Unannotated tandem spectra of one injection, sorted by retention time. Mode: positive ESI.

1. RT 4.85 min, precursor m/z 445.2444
255.1616 11
271.1101 6
287.1801 6
313.2130 11
325.1865 8
329.2403 6
357.3019 13
371.2325 6
383.3077 7
385.1562 15
387.2258 9
389.2227 9
399.1838 17
401.2838 7
403.2113 6
409.1109 8
410.2892 14
426.4155 12
427.2824 100
428.2592 66
429.2098 26
436.7833 22

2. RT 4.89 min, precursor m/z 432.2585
97.0958 5
99.0628 7
101.1091 3
111.0874 6
113.0016 7
123.1041 4
125.0422 5
127.1255 4
137.1013 3
156.9678 5
167.1377 3
169.1721 4
171.0750 6
302.1967 7
355.1973 5
376.1832 7
381.2489 6
387.1974 9
397.1455 13
413.3176 4
414.4990 19
415.2194 100

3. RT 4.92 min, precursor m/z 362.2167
95.1023 6
97.1309 19
99.1087 28
101.0887 12
111.1019 9
113.1040 18
123.1071 8
141.1534 6
157.1638 16
169.1550 4
171.0954 7
181.2036 6
215.1488 7
232.1936 13
295.3283 5
299.2206 7
302.2144 5
320.2825 6
327.2770 7
334.3480 5
344.3308 29
345.1647 100

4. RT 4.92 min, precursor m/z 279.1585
95.0851 9
109.1010 18
111.0441 10
121.1010 13
123.0805 13
123.1163 11
137.0960 43
139.1114 15
149.0232 100
149.1323 13
151.1115 12
163.1117 8
191.1049 10
193.1584 11
219.1384 8
219.1740 11
233.1531 9
243.1373 9
261.1482 11
261.1845 12
261.2211 23
279.1570 100

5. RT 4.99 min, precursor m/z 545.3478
139.1214 7
195.1927 7
209.0926 9
211.1728 8
255.1987 8
267.2369 12
339.2215 8
341.2904 9
413.3623 8
415.2377 23
425.2787 8
447.2480 15
456.8401 10
469.4107 8
485.1796 17
487.3786 19
499.4025 7
501.3422 12
509.4447 13
510.4272 17
527.3116 100
528.4426 55

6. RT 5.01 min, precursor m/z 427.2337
123.0544 10
185.1010 28
197.1610 9
211.1630 8
237.1661 12
239.1133 10
255.1332 10
267.1040 10
269.2229 17
295.1825 17
297.1721 43
315.2235 50
327.2290 10
339.1599 18
353.1855 14
367.3036 33
369.1931 16
381.3868 28
391.2994 13
408.3706 11
409.2943 100
410.3179 18

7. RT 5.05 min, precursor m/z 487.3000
319.1089 11
375.1717 100
431.2339 24
487.2999 4

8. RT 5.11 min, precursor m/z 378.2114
95.1123 16
97.1182 53
99.0649 58
101.1099 25
109.0963 9
113.1211 52
115.0988 43
120.0215 9
123.0887 37
139.1524 15
141.0720 24
157.1388 38
158.9379 13
165.0921 9
231.2104 13
248.1408 49
311.2330 10
318.3125 19
333.1619 9
343.2352 23
360.2474 100
361.1581 65

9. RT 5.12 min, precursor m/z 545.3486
245.1499 8
259.3003 9
283.1657 6
327.3792 8
341.2727 6
355.2130 12
357.2713 9
369.0581 8
415.2212 23
425.2883 8
429.3874 7
447.1268 8
457.2418 16
469.3038 8
485.2520 27
487.3469 23
500.4873 9
501.3111 7
509.3383 22
510.3361 20
527.2172 100
528.3278 52

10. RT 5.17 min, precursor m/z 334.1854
97.0619 32
99.1098 24
109.1300 15
113.0533 25
115.1231 28
125.1404 14
141.1169 11
149.1306 18
155.1192 10
157.1425 25
167.1654 9
169.1795 25
204.2308 12
257.2402 8
267.1663 7
271.1915 10
276.3197 9
289.0269 16
299.2823 19
306.1446 7
316.2485 47
317.1980 100

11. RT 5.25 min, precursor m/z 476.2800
98.9795 8
111.0807 7
113.0246 14
123.1053 12
139.1085 5
157.0997 13
169.1837 5
181.1878 5
215.1497 6
329.2597 5
346.2093 19
399.1860 14
401.2411 5
409.3214 6
413.3407 5
416.2528 8
420.3388 8
425.2536 7
441.2885 20
457.3186 14
458.4319 29
459.2463 100

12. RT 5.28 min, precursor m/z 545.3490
139.1093 24
245.0857 28
267.0485 25
328.2841 31
335.3990 23
357.1696 17
372.2134 21
415.2776 74
447.3272 20
457.3712 29
468.8640 19
469.4647 38
485.4879 17
487.3157 17
491.5117 24
509.5818 30
510.3651 33
526.7467 62
527.5240 100
528.4062 80
533.6594 21
536.6794 23

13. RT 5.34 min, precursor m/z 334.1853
97.1183 29
99.1165 25
101.0939 31
109.1196 24
111.0560 14
113.1376 20
115.1014 28
123.1314 11
140.9878 9
149.1444 16
155.1615 9
157.0592 29
167.0239 19
169.1032 29
171.1751 22
183.1356 8
257.2061 9
274.2197 13
276.1968 10
288.2472 9
299.0303 26
317.2473 100

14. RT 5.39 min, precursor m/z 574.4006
123.0718 6
155.0779 7
157.1406 8
295.2594 6
401.3872 12
443.3515 7
444.3865 17
487.4396 9
488.4211 6
497.4498 12
499.3339 6
500.4027 5
513.6595 6
514.3673 14
521.4153 12
529.3663 7
538.5722 9
539.3913 53
555.5355 19
556.4556 83
557.3518 100
565.3620 8

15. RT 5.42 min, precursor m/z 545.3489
140.0416 14
163.1422 15
170.1899 11
226.1545 12
239.2182 19
267.0976 12
278.1425 12
295.2484 17
337.3775 12
345.3486 16
355.2508 19
358.2700 29
359.1139 12
372.4496 17
381.3085 22
481.3521 14
486.8172 20
487.4347 38
501.4591 19
510.4415 24
527.4079 100
528.2253 14

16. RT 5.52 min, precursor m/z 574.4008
155.1600 6
171.2096 5
195.1453 4
255.2047 5
295.3101 6
297.1093 6
311.2919 7
367.3815 5
401.3954 7
441.3631 6
444.3778 7
487.4015 7
488.3081 6
497.3552 10
499.4300 5
511.4977 6
514.2314 5
521.4272 5
539.3502 49
555.4984 8
556.4916 95
557.3920 100

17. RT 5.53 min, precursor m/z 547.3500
351.3571 6
361.3044 7
362.2682 7
374.0370 5
393.3912 5
417.2486 20
433.3150 5
449.2634 12
459.3597 11
485.5927 6
487.4532 24
488.4413 13
489.3951 13
496.4593 6
501.4875 8
503.2346 7
505.5958 5
511.4939 13
512.5180 11
528.2863 15
529.3588 100
530.3995 47

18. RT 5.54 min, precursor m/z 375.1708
263.0468 47
319.1093 100
375.1722 61

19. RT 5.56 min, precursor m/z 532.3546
319.1090 4
375.1721 100
431.2346 83
487.2972 29
532.3564 6

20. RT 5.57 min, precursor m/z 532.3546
431.2365 23
487.3195 100
488.0004 2
515.3964 3

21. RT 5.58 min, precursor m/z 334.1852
97.0922 33
99.0313 33
101.1218 34
109.0760 17
111.0729 17
113.0780 20
123.0875 21
125.0459 14
149.1913 14
155.0986 18
157.1465 9
167.0822 14
169.0771 39
171.1700 19
187.1182 12
204.1934 13
274.2492 13
276.1233 10
298.2590 16
299.2312 25
316.3849 91
317.1795 100

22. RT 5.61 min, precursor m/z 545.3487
163.0908 18
196.1770 19
240.9592 14
253.2654 12
267.2610 13
299.1823 12
329.3219 42
355.1373 17
369.1752 18
371.4279 12
373.2626 17
399.3789 15
429.6714 22
441.4250 12
457.4438 21
483.5869 35
495.1079 12
499.1970 12
501.4351 20
526.4658 12
527.3775 100
528.3416 44

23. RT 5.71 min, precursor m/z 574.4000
123.0859 8
269.3237 8
271.2148 11
287.3037 8
311.2372 10
348.9920 7
369.2801 10
383.3110 9
401.3036 13
443.3241 7
444.3073 16
486.2355 8
487.4677 22
497.3849 10
511.3878 7
516.4488 11
521.3415 9
538.6721 14
539.4749 71
555.3023 15
556.4102 93
557.3521 100

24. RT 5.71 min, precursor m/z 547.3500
169.1931 6
277.1285 6
311.3122 10
361.1481 7
362.3610 7
403.3606 7
417.3614 28
433.3505 8
443.3597 6
447.5425 7
459.2611 9
485.3360 7
487.4461 27
489.4054 11
501.5186 8
503.4614 9
511.4240 7
512.3598 9
528.7260 17
529.4064 100
530.4488 67
538.5115 13

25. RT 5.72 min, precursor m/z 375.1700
263.0467 26
319.1091 99
375.1720 100

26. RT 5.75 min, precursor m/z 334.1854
97.1093 26
99.1390 9
101.1311 24
109.1399 10
115.0887 18
123.0864 14
127.0161 5
131.0990 6
141.0597 7
157.1258 9
167.1207 20
169.1327 21
171.1860 17
183.1592 6
242.8734 6
257.2729 5
271.1861 8
274.1030 12
299.3419 14
306.2243 7
316.2990 61
317.2261 100

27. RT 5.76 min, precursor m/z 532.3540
431.1863 26
487.2785 100
497.2461 3
515.2848 6

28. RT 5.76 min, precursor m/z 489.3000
123.0414 5
123.0806 4
150.8358 4
209.1081 3
306.1621 4
319.1076 6
320.1132 7
321.1151 12
375.1717 7
376.1748 64
377.1781 100
432.2347 14
433.2414 33
439.8143 3

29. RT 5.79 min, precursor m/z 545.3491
169.1315 14
178.0462 13
213.1394 26
225.2614 11
228.9475 16
236.2608 18
237.3014 18
284.3371 17
285.2588 10
313.1179 11
333.1920 19
349.3299 11
357.1284 13
415.1613 14
424.2587 14
447.4866 11
469.2281 11
503.3521 18
509.2665 25
510.4452 30
527.4393 100
528.5665 43

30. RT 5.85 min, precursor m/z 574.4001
123.0941 8
137.0540 9
169.1813 10
223.1374 9
241.2614 8
269.1624 7
295.2386 8
329.2246 11
401.3701 9
443.2849 9
444.3147 22
487.5316 11
488.3812 10
497.4231 17
515.3622 11
516.4044 7
523.4732 10
539.2813 70
555.5176 15
556.4386 50
557.3582 100
565.4055 9

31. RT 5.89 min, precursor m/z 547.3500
123.0684 7
274.7763 7
277.1857 6
357.2952 6
403.2826 6
415.2946 6
417.2382 12
447.3314 8
459.4319 13
471.2944 6
485.4045 9
487.4084 18
489.3206 9
501.4786 12
503.5153 8
511.4359 13
512.3265 8
528.4210 17
529.3905 100
530.3934 56
538.2685 19
538.9006 12

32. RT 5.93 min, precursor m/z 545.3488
123.1214 11
162.1620 13
217.1443 18
283.2443 12
297.2971 20
323.0899 11
353.1962 19
355.2938 23
361.2863 18
363.1082 11
371.3779 10
415.2928 12
417.9553 33
468.3387 12
486.3840 14
487.3839 50
499.4758 34
501.5963 10
509.4097 13
510.3746 20
527.3365 100
528.4705 85

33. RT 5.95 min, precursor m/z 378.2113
97.0904 44
99.0571 52
101.1010 33
109.0989 24
111.0290 31
113.1393 69
115.1218 46
123.0856 49
139.0806 23
141.1712 65
142.1374 18
191.1862 14
248.2310 50
290.2683 15
311.3298 18
318.1707 18
321.2908 21
322.1789 48
327.1914 13
359.2173 17
360.2796 100
361.2451 54

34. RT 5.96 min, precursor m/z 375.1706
263.0467 48
319.1091 100
375.1721 61

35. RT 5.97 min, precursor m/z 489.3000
123.0432 3
133.0943 2
179.1020 3
303.3008 4
306.2098 4
320.1139 8
321.1165 8
343.7072 3
353.2818 4
353.7123 3
375.1694 10
376.1747 66
377.1783 100
432.2408 5
433.2404 37
459.3730 3

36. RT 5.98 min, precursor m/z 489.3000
376.1688 7
377.1732 11
431.3597 4
432.2730 37
433.2189 100
433.8571 4
471.3264 4

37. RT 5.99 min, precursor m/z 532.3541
431.2621 26
487.3045 100
488.0016 3
515.3489 5

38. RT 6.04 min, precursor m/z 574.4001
123.0534 9
141.1090 11
169.1612 9
211.0815 12
269.3177 8
313.2809 8
353.1442 9
399.0837 9
444.3625 15
486.5320 10
487.3877 27
499.3856 9
511.4088 11
515.4713 10
521.2557 10
529.4600 17
538.7810 21
539.4161 56
555.4951 22
556.4315 46
557.3609 100
565.3673 10

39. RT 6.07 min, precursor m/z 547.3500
173.1696 8
345.2490 9
361.2986 8
375.3794 8
403.2881 15
417.3452 13
443.3514 10
447.4213 11
459.3699 39
465.4565 8
473.3934 8
485.5052 20
487.4197 65
488.4740 31
501.4763 10
503.5560 14
511.4408 9
513.3466 9
528.5565 14
529.4655 100
530.4704 49
538.4146 39

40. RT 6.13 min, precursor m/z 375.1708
263.0469 47
319.1094 100
375.1723 61

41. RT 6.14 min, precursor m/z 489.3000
147.0024 5
230.9811 4
263.0311 6
263.9055 4
320.1125 18
321.1150 16
376.1755 65
377.1778 100
433.2383 20
449.9765 5
451.4317 6

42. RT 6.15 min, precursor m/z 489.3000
376.2276 7
377.1685 11
431.3770 3
432.3512 38
433.2661 100

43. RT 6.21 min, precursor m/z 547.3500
233.2373 7
319.2730 8
359.2177 7
373.1276 7
403.3085 8
417.2567 23
441.4626 9
447.3889 7
459.2699 12
469.3559 8
485.5327 13
487.3518 35
488.3844 13
489.2979 13
491.2334 8
501.3317 14
505.3288 7
511.2722 13
528.4343 10
529.3831 75
530.4068 60
547.3535 100

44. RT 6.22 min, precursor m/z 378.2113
97.1191 36
99.0596 49
101.1270 28
111.1257 27
113.0943 38
115.0507 62
123.0753 34
137.1336 11
141.0793 27
142.1183 20
157.1546 52
231.1200 11
248.1206 31
289.3623 13
318.1872 13
321.2862 14
322.1548 44
332.9402 13
343.2747 10
359.3283 14
360.2650 100
361.1888 65

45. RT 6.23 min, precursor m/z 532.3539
375.1568 2
431.2608 25
487.3397 100
497.2873 5
514.5149 3
515.3955 12

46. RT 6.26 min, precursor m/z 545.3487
216.9512 17
227.2565 15
254.9294 22
265.2059 18
359.1077 14
365.1886 15
391.7888 23
415.2584 33
442.9458 19
457.4371 15
461.8623 20
482.5510 15
483.4750 20
485.0235 42
485.6538 13
487.2512 22
499.2373 23
500.2298 14
509.5287 29
510.2982 84
527.6204 100
528.3830 58

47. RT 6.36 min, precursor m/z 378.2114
97.0086 45
99.1111 57
109.1221 12
113.1290 33
115.1547 49
123.1018 22
137.1649 13
139.0763 11
141.1559 16
151.1242 12
155.0618 22
157.1776 40
179.1191 15
248.1234 30
290.3526 12
318.2816 18
332.3381 15
342.4080 14
343.3724 11
359.3561 26
360.3116 100
361.2663 64

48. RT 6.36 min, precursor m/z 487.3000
319.1094 11
375.1720 100
431.2345 26
487.3017 4

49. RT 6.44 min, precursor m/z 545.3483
255.2589 6
267.1455 4
343.2806 4
355.2348 4
383.1570 3
399.2995 4
413.3158 4
415.3163 8
441.3915 5
457.4085 8
469.4145 6
471.2853 4
485.4483 21
487.3074 9
499.5857 7
500.7222 4
501.3762 7
509.4195 10
510.4581 10
526.5891 7
527.4467 66
528.3808 100

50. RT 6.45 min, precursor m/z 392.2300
97.1242 13
99.1312 17
109.0605 8
111.0882 8
113.0848 22
115.0967 12
123.1411 12
127.0911 11
149.0795 9
152.8127 8
157.1315 17
262.2009 12
280.2935 12
315.3034 9
329.2446 8
336.1731 7
341.2324 11
346.3240 8
356.2398 12
357.2722 18
374.3346 100
375.2161 64

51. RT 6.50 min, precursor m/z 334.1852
97.0665 21
99.0989 18
101.1324 27
109.1403 10
111.1379 9
113.0644 11
115.1488 22
125.1230 9
149.0515 16
153.0601 7
155.1741 8
157.1935 18
171.1392 23
204.1675 13
229.1139 7
237.2161 8
257.2373 6
274.1400 9
292.2582 6
299.2186 17
316.3171 63
317.2021 100

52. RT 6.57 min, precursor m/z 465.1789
331.1696 4
377.1982 5
387.2101 61
405.2616 4
409.1466 20
419.3430 2
429.3654 3
433.2055 100
446.4695 4
447.3690 15

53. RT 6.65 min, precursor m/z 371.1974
83.0875 8
101.1229 4
151.1593 2
159.0302 46
165.0670 9
211.0311 7
215.0827 100
315.1873 6
353.2375 6

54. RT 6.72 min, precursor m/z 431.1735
159.0917 4
215.1381 15
223.0157 4
241.2225 15
243.2034 6
271.2438 37
279.1141 15
319.0508 18
335.1798 99
335.8688 3
353.3079 6
375.1269 100
413.2875 8
414.3488 2

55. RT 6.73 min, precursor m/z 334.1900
97.0729 33
99.0834 26
101.1172 34
108.9543 19
111.1429 12
113.0718 32
115.0385 23
123.1028 15
125.0783 13
139.0593 12
149.0404 29
157.1159 27
169.0782 43
171.0923 45
204.1223 21
241.1841 17
278.1641 15
298.2026 21
299.2298 33
306.3075 12
316.2108 91
317.2439 100

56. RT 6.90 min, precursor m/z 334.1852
119.0855 100
120.0888 67
121.0922 3
212.2374 23
213.2408 39
214.2431 3

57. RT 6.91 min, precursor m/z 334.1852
99.1271 3
101.0364 2
113.0357 3
115.1215 2
119.0668 65
120.1458 45
121.1077 4
123.0850 2
157.1483 3
169.1148 2
212.2411 54
213.2479 100
214.2519 17
215.2534 6
316.2043 15
317.1088 10

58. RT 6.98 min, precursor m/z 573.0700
253.2117 9
269.1326 9
283.2414 9
295.1206 8
311.1797 12
327.2447 18
369.0130 10
383.2932 9
387.2639 15
442.2572 10
443.2813 23
485.3899 15
495.2976 7
499.3032 9
513.3947 14
515.2673 12
517.0160 31
537.3531 21
554.4487 36
555.3582 100
556.4036 18
564.0668 10

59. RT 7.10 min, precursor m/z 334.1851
109.1126 18
115.1127 25
120.1458 11
125.1263 7
127.1552 6
137.1172 15
141.1616 9
149.1898 20
157.1820 12
167.1669 15
169.2054 36
179.0536 10
201.1159 7
215.1737 9
271.1454 14
274.3111 15
292.1507 9
298.1360 16
306.2519 13
315.3625 7
316.3559 100
317.2914 88

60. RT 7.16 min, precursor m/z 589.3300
95.0853 49
97.0641 78
99.0441 43
101.0592 45
109.1012 55
111.0453 45
115.0753 45
123.0416 100
123.0802 75
123.1175 50
155.1053 52
181.0831 76
195.1003 91
197.0792 69
247.2855 45
253.1012 48
255.1217 62
269.1375 61
291.2336 54
327.1793 45
507.1504 89
529.3986 45

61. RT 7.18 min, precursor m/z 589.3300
399.3506 8
401.2755 7
459.3187 36
475.4276 6
485.5157 8
489.4019 12
491.3476 8
501.4679 21
513.4366 9
515.3364 9
527.5555 7
529.3558 30
530.3392 7
531.3762 31
543.4961 10
545.4495 13
553.5702 15
554.4821 15
570.5779 16
571.4656 100
572.3978 19
580.5168 8

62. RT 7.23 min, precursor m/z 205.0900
95.0650 6
109.0905 5
121.1344 4
123.1415 10
145.0654 7
147.0979 5
149.1162 100
163.1622 27
163.9687 3
187.0700 45

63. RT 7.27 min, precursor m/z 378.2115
95.1278 12
113.1500 25
117.1179 10
123.1557 25
137.1278 13
141.1649 34
151.1807 12
155.1548 13
157.0663 39
171.1718 8
231.2401 16
248.1851 33
280.2296 9
290.3301 14
318.2784 16
332.2635 12
334.2959 10
342.1582 13
359.4167 31
360.3344 100
361.2638 70
363.3261 8

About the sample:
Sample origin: Homo sapiens
MS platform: LTQ Orbitrap Velos
Time: 8 h
Material: hepatocarcinoma cell line cells
Treatment: mock infection (no virus)
Method: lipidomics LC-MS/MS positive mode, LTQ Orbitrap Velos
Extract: chloroform/methanol lipid phase (MPLEx)
Study: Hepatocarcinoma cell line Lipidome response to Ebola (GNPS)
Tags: omics, lipidomics, Ebola
